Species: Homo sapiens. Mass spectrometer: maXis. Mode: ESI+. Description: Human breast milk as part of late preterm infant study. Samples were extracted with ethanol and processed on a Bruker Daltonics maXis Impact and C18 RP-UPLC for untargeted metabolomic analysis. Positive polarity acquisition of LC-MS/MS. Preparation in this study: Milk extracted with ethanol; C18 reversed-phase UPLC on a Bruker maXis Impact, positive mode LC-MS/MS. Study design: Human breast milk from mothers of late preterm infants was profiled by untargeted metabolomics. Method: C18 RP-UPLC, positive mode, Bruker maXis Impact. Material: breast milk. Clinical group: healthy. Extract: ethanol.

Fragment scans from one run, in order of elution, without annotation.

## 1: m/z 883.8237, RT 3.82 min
169.1340	70
183.1487	57
197.1279	60
199.1804	64
205.1187	79
227.1754	58
280.1659	91
365.2086	58
540.7957	64
572.3314	100
572.8298	59
589.3204	82
729.4050	69
862.4810	86

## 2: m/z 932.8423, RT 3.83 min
384.7092	32
448.7358	100
449.2367	58
505.2776	90
505.7766	38
572.3287	37
586.8087	87
587.3102	64
684.8689	35
685.3672	33
914.1621	46
914.4951	47
914.8373	47
915.1642	36

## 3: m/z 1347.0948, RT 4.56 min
169.1327	43
197.1285	36
268.1646	45
325.1873	100
396.2230	84
509.3106	50
566.3329	43
622.3941	55
679.4141	58
792.5013	38
862.4729	31
1143.6569	27
1290.0559	41
1347.0920	39

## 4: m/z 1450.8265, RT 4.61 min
164.1069	17
277.1915	71
278.1951	15
305.1862	100
306.1890	18
402.2422	11
515.3245	61
516.3280	22
1437.0601	16
1437.3101	28
1437.5577	27
1437.8093	20
1438.0635	11
1438.3103	11

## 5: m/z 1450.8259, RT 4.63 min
164.1085	19
277.1919	71
278.1951	11
305.1861	100
306.1920	19
313.2144	11
341.2063	10
515.3235	57
516.3251	20
1437.0643	10
1437.3094	16
1437.5579	18
1437.8107	9
1438.0508	12

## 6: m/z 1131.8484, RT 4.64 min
169.1331	42
183.1485	95
185.1623	54
211.1443	60
213.1587	61
298.1761	45
310.2117	100
354.1796	47
423.2965	52
426.2361	41
453.2482	42
552.3102	48
572.3251	65
572.8314	44

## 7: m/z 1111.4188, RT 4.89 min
211.1466	13
226.1173	35
227.1249	7
248.1286	7
323.1665	7
328.1479	8
345.1769	100
346.1841	21
408.2503	7
436.2561	35
437.2585	10
555.3135	11
598.3049	6
780.4242	12

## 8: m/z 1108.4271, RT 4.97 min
183.1485	12
198.1245	7
211.1427	10
226.1185	44
248.1243	7
257.1232	8
328.1555	8
345.1774	100
346.1834	15
408.2646	14
436.2541	25
437.2551	7
555.3085	7
780.4207	17

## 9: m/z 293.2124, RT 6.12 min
95.0468	4
151.1085	4
211.0967	5
229.1105	4
247.1225	17
265.1330	14
283.1454	5
293.2121	100

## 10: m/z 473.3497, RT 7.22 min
112.0285	23
121.0341	9
131.0001	13
149.0121	19
167.0229	10
217.1276	53
223.0491	37
226.1328	11
285.1736	16
303.1844	50
322.2263	100
322.7294	39
359.2101	40
377.2210	26

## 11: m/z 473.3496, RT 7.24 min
112.0291	51
121.0332	17
131.0006	28
149.0113	29
217.1278	91
223.0499	49
226.1316	17
285.1743	29
303.1853	73
304.1847	17
322.2263	100
322.7290	33
359.2122	69
377.2250	38

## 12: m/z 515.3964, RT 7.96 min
112.0282	22
131.0010	9
149.0131	11
223.0489	27
231.1427	61
240.1480	12
295.1962	11
313.2046	18
331.2147	37
350.2581	100
350.7605	46
351.2615	15
387.2430	33
405.2556	13

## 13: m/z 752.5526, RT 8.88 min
119.0868	9
147.1154	8
184.0742	100
269.2220	6
308.3074	6
330.2794	7
361.2747	52
362.2795	10
385.2766	6
386.2748	6
389.3077	18
390.3076	6
392.2963	12
611.5358	7

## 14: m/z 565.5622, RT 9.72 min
281.2972	11
282.2388	6
282.2800	100
283.2812	18
284.2886	5
299.3051	33
300.3087	7
309.3294	16
310.3101	81
311.3126	32
327.3387	19
328.3458	6

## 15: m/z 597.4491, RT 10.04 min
195.1006	2
224.2335	1
236.2378	2
264.2657	6
265.2763	2
299.2007	1
303.2335	2
317.2090	50
318.2105	9
497.3636	2
597.4481	100

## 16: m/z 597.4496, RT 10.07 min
139.1108	3
236.2384	4
252.2716	2
264.2680	10
265.2658	2
282.2805	3
299.1969	2
303.2349	2
315.1971	2
317.2089	61
318.2117	13
497.3606	4
498.3581	2
597.4505	100

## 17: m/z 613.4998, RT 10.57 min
335.1503	5
613.5009	100

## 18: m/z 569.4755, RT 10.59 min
567.4651	14
569.4778	100

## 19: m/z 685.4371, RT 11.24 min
685.2802	3
685.4358	100
